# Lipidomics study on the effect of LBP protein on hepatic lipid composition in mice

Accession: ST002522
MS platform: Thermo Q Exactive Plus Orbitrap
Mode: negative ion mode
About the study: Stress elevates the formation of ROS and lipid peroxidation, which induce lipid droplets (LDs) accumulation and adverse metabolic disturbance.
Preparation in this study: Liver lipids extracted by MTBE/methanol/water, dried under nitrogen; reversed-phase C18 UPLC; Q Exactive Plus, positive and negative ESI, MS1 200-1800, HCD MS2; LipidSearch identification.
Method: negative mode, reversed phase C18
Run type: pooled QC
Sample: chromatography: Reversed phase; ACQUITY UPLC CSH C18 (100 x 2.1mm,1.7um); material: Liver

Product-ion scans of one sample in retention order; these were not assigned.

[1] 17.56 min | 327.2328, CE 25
strong (>30%): 75.0076 283.2426 301.2214
medium (5-30%): 160.1830 269.2073

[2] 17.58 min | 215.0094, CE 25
strong (>30%): 215.0092
weak (<5%): 182.8588

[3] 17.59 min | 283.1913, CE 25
strong (>30%): 110.9250 162.1653 177.0276 221.1914 239.2010 265.1811
medium (5-30%): 264.7797

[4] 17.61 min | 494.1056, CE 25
strong (>30%): 456.1300 458.1290 494.1035
medium (5-30%): 93.0255 220.8543 222.8500 301.2132 310.8842 343.6951

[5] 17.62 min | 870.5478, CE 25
strong (>30%): 112.9843 141.1415 154.1201 197.9645 227.0609 227.0864 251.1112 301.2146 301.2487

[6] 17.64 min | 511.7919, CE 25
strong (>30%): 75.0051 190.9278 293.7347 301.2126

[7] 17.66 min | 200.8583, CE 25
strong (>30%): 200.8583
medium (5-30%): 97.0284 99.9245 115.9193 139.0755 139.1119 157.0863 157.1222 158.8918 183.1020
weak (<5%): 79.9450 110.9197 112.9396 155.1433 173.0240 183.0668

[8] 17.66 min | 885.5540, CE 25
strong (>30%): 885.5504
medium (5-30%): 122.8305 176.9247 238.2115 301.2332 317.9819 543.7083

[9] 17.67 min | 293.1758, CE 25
strong (>30%): 221.1542 236.1050 293.1781
medium (5-30%): 193.1593 208.0642 220.1465 249.1862
weak (<5%): 144.8934 229.8333 236.1326

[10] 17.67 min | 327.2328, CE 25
strong (>30%): 283.2419 301.2379 327.2303
medium (5-30%): 75.0074 89.9198 105.0429 190.8900 301.2032 322.8802

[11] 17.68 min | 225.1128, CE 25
strong (>30%): 181.1226 225.1132
medium (5-30%): 99.9251 163.1122 163.8870 164.8942 178.8329 180.9461 181.0853 181.1593 192.8898 207.1021

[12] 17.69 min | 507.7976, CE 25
strong (>30%): 77.8686 87.6568 100.8456 142.2599 144.8958 166.6237 387.2679
